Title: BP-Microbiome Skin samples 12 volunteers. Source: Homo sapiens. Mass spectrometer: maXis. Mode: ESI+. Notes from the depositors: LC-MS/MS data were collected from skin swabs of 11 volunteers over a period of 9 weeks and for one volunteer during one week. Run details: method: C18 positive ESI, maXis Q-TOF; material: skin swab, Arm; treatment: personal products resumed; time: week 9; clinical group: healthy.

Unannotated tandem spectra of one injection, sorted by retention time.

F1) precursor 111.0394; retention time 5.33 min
- vs (50-100%): 88.024
- s (20-50%): 99.012 / 87.003 / 100.031 / 96.013 / 79.020 / 98.019 / 89.864
- m (5-20%): 98.992 / 103.052

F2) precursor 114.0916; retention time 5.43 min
- vs (50-100%): 114.092
- m (5-20%): 105.331

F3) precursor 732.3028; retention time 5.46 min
- vs (50-100%): 177.056
- s (20-50%): 145.027 / 247.059 / 206.054 / 193.051 / 359.209 / 428.757 / 203.104 / 393.212 / 445.258 / 179.054 / 263.164 / 529.169 / 461.225 / 341.065 / 369.217 / 137.063 / 211.165

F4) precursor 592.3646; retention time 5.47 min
- vs (50-100%): 370.229 / 497.389 / 531.329 / 247.058 / 95.097 / 365.171 / 207.067 / 430.190 / 439.259 / 155.096 / 245.136 / 554.342 / 227.168 / 401.179 / 123.112 / 136.071 / 576.340 / 243.154

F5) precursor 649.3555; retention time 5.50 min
- vs (50-100%): 326.200 / 354.998 / 309.209 / 89.059 / 206.056 / 193.139 / 219.166 / 647.433 / 337.145
- s (20-50%): 124.083 / 133.086 / 171.222 / 243.152 / 289.179 / 434.170 / 308.286 / 507.294 / 339.111

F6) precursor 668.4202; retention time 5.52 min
- vs (50-100%): 326.200
- s (20-50%): 164.085 / 308.971 / 353.132 / 206.057 / 265.160 / 343.228 / 128.840 / 162.029 / 243.151 / 327.197 / 365.113 / 167.107 / 343.110 / 328.202 / 131.063 / 123.040 / 660.943

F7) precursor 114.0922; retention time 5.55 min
- vs (50-100%): 114.092
- m (5-20%): 113.065

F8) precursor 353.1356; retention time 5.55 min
- vs (50-100%): 353.136
- s (20-50%): 103.074 / 201.088 / 276.188 / 329.134 / 183.206 / 95.086 / 293.195 / 307.216 / 294.186 / 117.098 / 351.180 / 147.101 / 227.178 / 221.024 / 233.070
- m (5-20%): 209.150 / 275.201

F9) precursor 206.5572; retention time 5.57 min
- vs (50-100%): 105.033 / 204.058
- s (20-50%): 97.065 / 118.979 / 188.128 / 195.048 / 131.959 / 197.014 / 196.985 / 110.086 / 98.972
- m (5-20%): 179.003 / 141.187

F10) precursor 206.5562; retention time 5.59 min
- vs (50-100%): 204.052 / 105.037 / 179.000
- s (20-50%): 195.047 / 170.093 / 197.009 / 177.840 / 105.123 / 161.989

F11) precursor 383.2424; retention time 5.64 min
- vs (50-100%): 381.130 / 291.192 / 189.162 / 334.093 / 273.187 / 365.225 / 366.677
- s (20-50%): 209.113 / 366.234 / 165.090 / 197.993 / 377.155 / 134.102 / 343.132 / 244.870 / 174.070 / 376.175 / 216.005

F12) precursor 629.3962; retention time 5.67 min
- vs (50-100%): 227.131 / 629.406 / 206.057
- s (20-50%): 421.236 / 110.042 / 253.157 / 142.938 / 441.294 / 250.148 / 101.072 / 265.168 / 609.395 / 215.141 / 443.071 / 278.160 / 629.397 / 167.073 / 253.135

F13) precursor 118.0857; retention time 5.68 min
- vs (50-100%): 118.085
- s (20-50%): 91.053

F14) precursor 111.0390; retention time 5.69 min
- vs (50-100%): 99.016 / 88.021 / 100.033
- s (20-50%): 87.003 / 97.012 / 97.028 / 108.016 / 96.009

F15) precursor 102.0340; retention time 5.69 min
- vs (50-100%): 88.023
- s (20-50%): 97.029 / 79.017

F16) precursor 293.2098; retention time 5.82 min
- vs (50-100%): 293.210
- s (20-50%): 254.025 / 226.956 / 217.125 / 151.116 / 90.979 / 189.160 / 241.163 / 109.099 / 203.057 / 264.200 / 164.121 / 117.068 / 199.049 / 247.199 / 250.939 / 268.945

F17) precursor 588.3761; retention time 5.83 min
- vs (50-100%): 89.061 / 124.081 / 289.145 / 371.156 / 415.247 / 442.975 / 530.858 / 472.795 / 541.440 / 333.184 / 503.327 / 520.943
- s (20-50%): 361.708 / 85.064 / 314.203 / 399.235 / 451.138 / 567.351

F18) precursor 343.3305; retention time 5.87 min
- vs (50-100%): 282.274 / 343.336 / 255.233
- s (20-50%): 193.167 / 198.156 / 326.334 / 329.195 / 97.101 / 284.291 / 152.950 / 156.095 / 309.209 / 196.770 / 125.095 / 325.125 / 263.235 / 172.012 / 240.232

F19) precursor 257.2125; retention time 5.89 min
- vs (50-100%): 239.149 / 257.216 / 187.175
- s (20-50%): 198.100 / 138.101 / 115.040 / 201.175 / 220.215 / 240.901 / 222.145

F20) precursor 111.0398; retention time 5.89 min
- vs (50-100%): 97.029 / 91.026 / 79.017 / 91.947

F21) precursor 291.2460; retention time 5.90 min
- vs (50-100%): 257.208
- s (20-50%): 255.229 / 183.172 / 167.143 / 95.047 / 176.074 / 163.112 / 153.132 / 185.127 / 135.115 / 123.077 / 185.151 / 225.963 / 272.110 / 225.115 / 151.114 / 195.195 / 215.144

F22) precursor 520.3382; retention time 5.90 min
- vs (50-100%): 340.259 / 375.269 / 276.142 / 97.063 / 123.117 / 193.120 / 137.093 / 249.081 / 151.109 / 478.861 / 518.300 / 363.244 / 117.092 / 225.109 / 239.130 / 184.072 / 351.251 / 241.117

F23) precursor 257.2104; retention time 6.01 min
- vs (50-100%): 118.020 / 133.090 / 109.100 / 238.227 / 240.192 / 239.152 / 201.188 / 105.031 / 103.076 / 186.012 / 203.063 / 240.152
- s (20-50%): 112.080 / 245.178 / 151.133

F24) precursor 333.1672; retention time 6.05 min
- vs (50-100%): 253.211 / 151.096 / 149.062 / 315.127 / 150.065
- s (20-50%): 117.094 / 317.276 / 173.119 / 151.062 / 137.054 / 109.099 / 293.168 / 197.152 / 251.159 / 331.232 / 254.213 / 111.093 / 122.045

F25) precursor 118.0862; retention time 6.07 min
- vs (50-100%): 118.085
- m (5-20%): 97.534

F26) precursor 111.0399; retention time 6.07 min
- vs (50-100%): 99.013 / 88.027 / 84.022
- s (20-50%): 102.037 / 89.896 / 74.974
- m (5-20%): 97.030

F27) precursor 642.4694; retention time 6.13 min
- vs (50-100%): 639.274 / 335.235 / 236.974 / 410.220 / 495.326 / 227.205 / 325.229 / 197.119 / 157.113 / 231.062 / 333.204 / 74.936 / 168.110 / 101.062
- s (20-50%): 281.193 / 450.884 / 601.550 / 93.071

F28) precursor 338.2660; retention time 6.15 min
- vs (50-100%): 313.094 / 177.168 / 151.106 / 331.251 / 171.098 / 187.175 / 321.311 / 271.062 / 273.177
- s (20-50%): 217.140 / 237.130 / 309.842
- m (5-20%): 127.142

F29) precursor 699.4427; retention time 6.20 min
- vs (50-100%): 699.438
- s (20-50%): 179.144 / 408.925 / 195.089 / 205.119 / 697.436 / 215.129
- m (5-20%): 246.075 / 210.011 / 679.451 / 205.193 / 91.055 / 263.083 / 574.775 / 421.131 / 663.414 / 409.231 / 697.398

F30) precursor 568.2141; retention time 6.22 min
- vs (50-100%): 193.088 / 149.062
- s (20-50%): 209.073 / 396.111 / 330.921 / 341.103 / 275.203 / 342.105 / 97.065 / 105.038 / 245.140 / 565.360 / 312.163 / 341.007 / 121.065 / 168.845 / 381.145 / 399.183

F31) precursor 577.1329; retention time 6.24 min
- vs (50-100%): 577.135
- s (20-50%): 155.101 / 390.167 / 575.355 / 195.142 / 83.086 / 95.086 / 361.201 / 559.370 / 369.286 / 339.210 / 165.088 / 237.075 / 385.095 / 421.314 / 194.047 / 511.202 / 149.039

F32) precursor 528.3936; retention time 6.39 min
- vs (50-100%): 173.137 / 262.165 / 177.109 / 365.232 / 94.088 / 275.135 / 109.102 / 466.200 / 147.118 / 525.731 / 525.294 / 365.137 / 428.308 / 160.986 / 415.280 / 299.241 / 268.968 / 351.393

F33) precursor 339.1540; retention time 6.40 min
- vs (50-100%): 339.157
- s (20-50%): 142.945 / 299.161 / 337.236 / 80.947 / 337.101 / 179.173 / 300.914 / 321.211
- m (5-20%): 117.070

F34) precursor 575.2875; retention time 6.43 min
- vs (50-100%): 573.297 / 455.336 / 204.075 / 333.701 / 209.156 / 528.840 / 252.162 / 284.801 / 530.812 / 105.068 / 536.377 / 397.275 / 456.346 / 121.100 / 436.846 / 383.298 / 147.077 / 351.176

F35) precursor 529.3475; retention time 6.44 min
- vs (50-100%): 163.111 / 529.345 / 105.070 / 133.086 / 361.246 / 258.281 / 503.299
- s (20-50%): 207.180 / 106.078 / 415.751 / 507.603 / 527.322 / 131.065 / 135.080 / 88.065 / 278.900 / 453.319 / 512.339

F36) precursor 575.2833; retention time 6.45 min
- vs (50-100%): 575.284
- s (20-50%): 455.333 / 506.713 / 191.145 / 228.973 / 196.068 / 133.089 / 177.115
- m (5-20%): 563.843 / 303.212 / 227.127 / 365.141 / 542.009 / 437.782 / 389.100 / 512.317 / 181.095 / 509.303

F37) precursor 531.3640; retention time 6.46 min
- vs (50-100%): 105.067 / 504.795 / 95.086 / 529.352 / 243.106 / 451.358 / 205.205 / 413.273 / 283.715 / 109.102 / 283.180 / 339.167 / 514.349 / 529.229 / 239.133 / 377.232 / 256.139
- s (20-50%): 79.057

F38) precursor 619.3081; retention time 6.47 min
- vs (50-100%): 619.307
- m (5-20%): 499.355 / 283.106 / 617.375 / 105.066 / 162.103 / 229.205 / 616.449 / 105.100 / 496.650 / 526.311 / 259.116 / 576.302 / 135.078 / 321.223 / 407.700 / 167.109 / 189.122

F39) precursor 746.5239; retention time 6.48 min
- vs (50-100%): 227.200 / 746.532
- s (20-50%): 228.200 / 315.106
- m (5-20%): 203.179 / 474.331 / 197.116 / 673.669 / 349.257 / 230.157 / 131.077 / 250.171 / 744.404 / 213.087 / 730.515 / 133.085 / 464.241 / 209.116

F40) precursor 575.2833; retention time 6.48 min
- vs (50-100%): 575.289
- s (20-50%): 105.071 / 228.204 / 149.051 / 573.028
- m (5-20%): 169.021 / 455.335 / 514.254 / 89.057 / 155.098 / 214.119 / 265.132 / 125.095 / 572.395 / 117.089 / 143.102 / 272.232 / 301.895

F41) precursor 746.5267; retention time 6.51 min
- vs (50-100%): 227.200 / 649.449 / 746.528
- s (20-50%): 483.367 / 302.295 / 649.513 / 173.119 / 491.198 / 199.117 / 301.138 / 583.838 / 115.076 / 367.135 / 416.197 / 129.167 / 650.455 / 491.251 / 406.088

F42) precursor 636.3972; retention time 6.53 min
- vs (50-100%): 556.438 / 177.108 / 133.086
- s (20-50%): 337.163 / 557.442 / 257.252 / 76.048 / 539.419 / 126.099 / 556.179 / 102.070 / 558.451 / 113.137 / 184.071 / 239.143 / 424.274 / 267.126 / 337.105

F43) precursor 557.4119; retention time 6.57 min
- vs (50-100%): 115.075 / 551.369 / 554.989 / 231.155 / 357.358 / 548.918 / 116.081 / 536.663 / 167.114 / 227.145 / 221.142 / 187.150 / 497.483 / 552.001 / 386.293 / 397.272 / 549.402 / 105.070

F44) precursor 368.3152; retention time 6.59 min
- vs (50-100%): 368.312 / 107.075
- s (20-50%): 220.935 / 273.210 / 189.182 / 351.922 / 135.043 / 350.298 / 351.311 / 301.211 / 307.261 / 335.184 / 243.106 / 310.230 / 149.099 / 227.136 / 106.086 / 108.078

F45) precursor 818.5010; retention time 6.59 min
- vs (50-100%): 818.498 / 815.503 / 105.069 / 133.086 / 284.336 / 575.137
- s (20-50%): 407.246 / 372.256 / 391.244 / 174.077 / 200.069 / 223.133 / 653.117 / 721.455 / 670.345 / 713.729 / 231.099 / 341.657

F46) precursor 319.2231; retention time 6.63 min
- vs (50-100%): 319.219
- s (20-50%): 260.722 / 283.269 / 129.093 / 109.062 / 265.258 / 316.664 / 265.280 / 275.078 / 247.249 / 241.194 / 135.115
- m (5-20%): 286.245 / 153.129 / 316.165
- w (0-5%): 119.001

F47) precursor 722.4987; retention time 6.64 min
- vs (50-100%): 722.501 / 129.054 / 173.135 / 720.457 / 178.116 / 660.785 / 235.160 / 248.206 / 165.098 / 140.065 / 298.677 / 133.081 / 184.075 / 271.085 / 145.124
- s (20-50%): 351.236 / 623.259 / 423.288

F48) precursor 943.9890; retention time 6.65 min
- vs (50-100%): 943.997
- s (20-50%): 293.219 / 759.546 / 195.114 / 616.345 / 341.205 / 163.040 / 459.013 / 245.156 / 234.082 / 335.221 / 527.191 / 319.216 / 385.032 / 423.267 / 231.026 / 248.865 / 390.285

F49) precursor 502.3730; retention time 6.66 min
- vs (50-100%): 485.347 / 247.199 / 502.367 / 462.375
- s (20-50%): 177.109 / 446.182 / 178.153 / 262.204 / 175.002 / 282.197 / 153.001 / 359.211 / 408.853 / 165.088 / 293.124 / 500.378 / 134.086 / 265.175

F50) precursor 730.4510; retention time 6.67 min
- vs (50-100%): 111.081 / 89.078 / 205.096 / 89.060 / 713.419 / 728.457 / 229.142 / 610.348 / 598.108 / 191.103 / 547.349 / 171.171 / 243.149 / 557.418 / 131.090 / 133.087 / 253.221 / 479.157

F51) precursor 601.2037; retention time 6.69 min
- vs (50-100%): 601.201
- s (20-50%): 115.153 / 381.091 / 274.176 / 383.100 / 168.131 / 233.082 / 572.309 / 564.380 / 177.115 / 310.178 / 227.244 / 263.199 / 363.218 / 89.074 / 251.203
- m (5-20%): 89.060 / 580.403

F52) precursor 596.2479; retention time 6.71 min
- vs (50-100%): 149.057 / 369.131 / 341.105
- s (20-50%): 105.039 / 139.086 / 413.294 / 163.077 / 341.139 / 596.253 / 177.112 / 563.856 / 193.081 / 577.729 / 199.094 / 418.878 / 221.124 / 301.135 / 559.304

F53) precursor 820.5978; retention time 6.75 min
- vs (50-100%): 820.598
- s (20-50%): 133.085 / 178.122 / 95.047 / 567.280 / 817.504 / 681.462 / 127.151 / 635.397
- m (5-20%): 117.016 / 415.273 / 87.044 / 751.515 / 177.114 / 287.137 / 481.322 / 709.354 / 151.111

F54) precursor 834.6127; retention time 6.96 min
- vs (50-100%): 834.612
- m (5-20%): 831.510 / 421.339 / 133.087 / 188.098 / 427.197 / 85.101 / 89.060 / 181.196 / 236.100 / 247.096 / 428.214 / 495.123 / 225.109 / 175.094 / 349.194 / 428.436 / 830.564

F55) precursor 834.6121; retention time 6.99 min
- vs (50-100%): 834.617
- s (20-50%): 133.085 / 427.209 / 131.070 / 177.107 / 109.099
- m (5-20%): 114.059 / 141.166 / 392.850 / 113.135 / 159.105 / 661.342 / 313.203 / 265.164 / 117.085 / 321.226 / 348.882 / 584.827

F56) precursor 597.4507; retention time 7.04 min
- vs (50-100%): 133.085 / 597.448 / 145.109 / 227.160 / 190.132 / 416.254 / 439.351 / 181.909 / 313.224
- s (20-50%): 458.834 / 270.107 / 455.277 / 319.070 / 328.734 / 333.222 / 427.071 / 542.116 / 227.208

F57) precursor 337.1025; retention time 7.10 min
- vs (50-100%): 337.107
- s (20-50%): 321.279 / 130.976 / 80.946 / 335.256 / 111.117 / 301.270 / 96.091 / 297.164 / 200.952 / 319.282 / 299.199 / 82.941

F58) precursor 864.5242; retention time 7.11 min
- vs (50-100%): 864.523
- s (20-50%): 471.231 / 218.096 / 456.350 / 133.087 / 225.130 / 251.165 / 167.045 / 398.802 / 220.935 / 862.543 / 772.083 / 573.332 / 862.069 / 231.147 / 317.212 / 455.179 / 862.593

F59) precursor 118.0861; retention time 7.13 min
- vs (50-100%): 118.088
- s (20-50%): 91.057

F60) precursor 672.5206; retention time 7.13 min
- vs (50-100%): 672.530 / 115.110 / 105.068
- s (20-50%): 255.236 / 267.064 / 133.087 / 206.800 / 177.115 / 655.451 / 547.182 / 118.085 / 394.317 / 231.197 / 461.303 / 431.061 / 655.533 / 472.246 / 528.506

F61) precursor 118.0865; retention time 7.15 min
- vs (50-100%): 118.087
- s (20-50%): 117.947
- w (0-5%): 117.406

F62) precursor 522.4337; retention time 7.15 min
- vs (50-100%): 145.121
- s (20-50%): 505.505 / 111.047 / 157.103 / 442.256 / 506.417 / 504.228 / 233.187 / 157.122 / 90.062 / 144.110 / 302.236 / 143.114 / 338.277 / 175.982 / 505.324 / 505.400 / 273.815

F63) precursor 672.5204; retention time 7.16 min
- vs (50-100%): 672.515 / 327.894 / 97.105 / 113.135 / 106.077 / 670.885 / 101.106 / 409.202 / 638.542 / 656.413 / 105.072 / 483.715 / 276.142 / 324.885
- s (20-50%): 93.075 / 407.323 / 506.185 / 199.108

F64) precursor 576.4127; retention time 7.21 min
- vs (50-100%): 576.416 / 496.416
- s (20-50%): 479.398 / 515.277 / 167.070 / 406.299 / 501.842 / 105.071 / 397.342 / 398.345 / 417.033 / 307.070 / 223.160 / 397.239 / 253.265 / 498.512 / 574.742 / 390.120

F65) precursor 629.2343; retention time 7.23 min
- vs (50-100%): 629.230 / 105.068
- s (20-50%): 559.282 / 409.121 / 212.160 / 101.063 / 385.149 / 482.243 / 626.399 / 89.068 / 583.352 / 412.656 / 623.437 / 561.037 / 417.313 / 595.427
- m (5-20%): 111.079 / 178.108

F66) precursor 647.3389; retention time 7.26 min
- vs (50-100%): 647.342
- m (5-20%): 527.391 / 528.395 / 231.165 / 317.170 / 368.747 / 146.170 / 498.113 / 127.153 / 233.167 / 214.133 / 635.973 / 113.057 / 117.092 / 227.133 / 173.122 / 318.946 / 636.991

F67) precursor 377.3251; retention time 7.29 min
- vs (50-100%): 377.330 / 195.123 / 109.104
- s (20-50%): 133.089 / 228.246 / 271.258 / 80.883 / 255.227 / 374.707 / 357.862 / 332.975 / 343.235 / 227.235 / 220.147 / 310.952 / 340.670
- m (5-20%): 89.057

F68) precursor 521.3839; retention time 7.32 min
- vs (50-100%): 133.084 / 414.760 / 177.116 / 199.131 / 222.139 / 513.373 / 102.072 / 131.074 / 168.103 / 406.745 / 504.390 / 149.058 / 415.812
- s (20-50%): 513.952 / 127.153 / 155.074 / 305.755 / 362.215

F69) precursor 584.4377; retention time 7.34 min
- vs (50-100%): 584.443 / 311.303
- s (20-50%): 134.091 / 501.377 / 502.375 / 177.117 / 569.089 / 520.321 / 567.430 / 433.255 / 99.048 / 334.693 / 530.386 / 111.114 / 191.132 / 291.917 / 326.758 / 133.083

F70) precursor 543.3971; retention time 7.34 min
- vs (50-100%): 541.442 / 540.403 / 159.115 / 523.412 / 313.196 / 319.195 / 143.107 / 155.177 / 540.419 / 235.087 / 117.096 / 176.092 / 378.345 / 327.186 / 391.983
- s (20-50%): 535.876 / 283.173 / 391.307

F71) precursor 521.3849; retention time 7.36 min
- vs (50-100%): 512.871 / 515.846 / 230.154 / 102.072 / 513.438
- s (20-50%): 415.264 / 414.767 / 90.062 / 249.162 / 99.048 / 89.063 / 235.214 / 75.070 / 327.211 / 311.089 / 121.100 / 479.840 / 515.340

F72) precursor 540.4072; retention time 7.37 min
- vs (50-100%): 540.408 / 93.069
- s (20-50%): 177.116 / 510.474 / 504.330 / 133.088 / 451.074 / 195.122 / 533.977 / 490.867 / 411.002 / 117.055 / 235.160 / 303.243 / 507.281 / 534.896 / 89.057 / 90.973

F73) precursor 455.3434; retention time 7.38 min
- vs (50-100%): 340.206 / 446.834 / 133.086 / 447.319 / 449.308
- s (20-50%): 186.118 / 199.128 / 113.134 / 378.360 / 221.053 / 286.211 / 351.188 / 89.057 / 254.137 / 102.072 / 341.204 / 103.070 / 331.221

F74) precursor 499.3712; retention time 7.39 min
- vs (50-100%): 497.370 / 158.962 / 167.073
- s (20-50%): 497.438 / 205.102 / 352.250 / 438.289 / 183.209 / 384.217 / 239.164 / 326.305 / 85.100 / 399.203 / 327.200 / 405.227 / 491.357 / 87.044 / 199.122
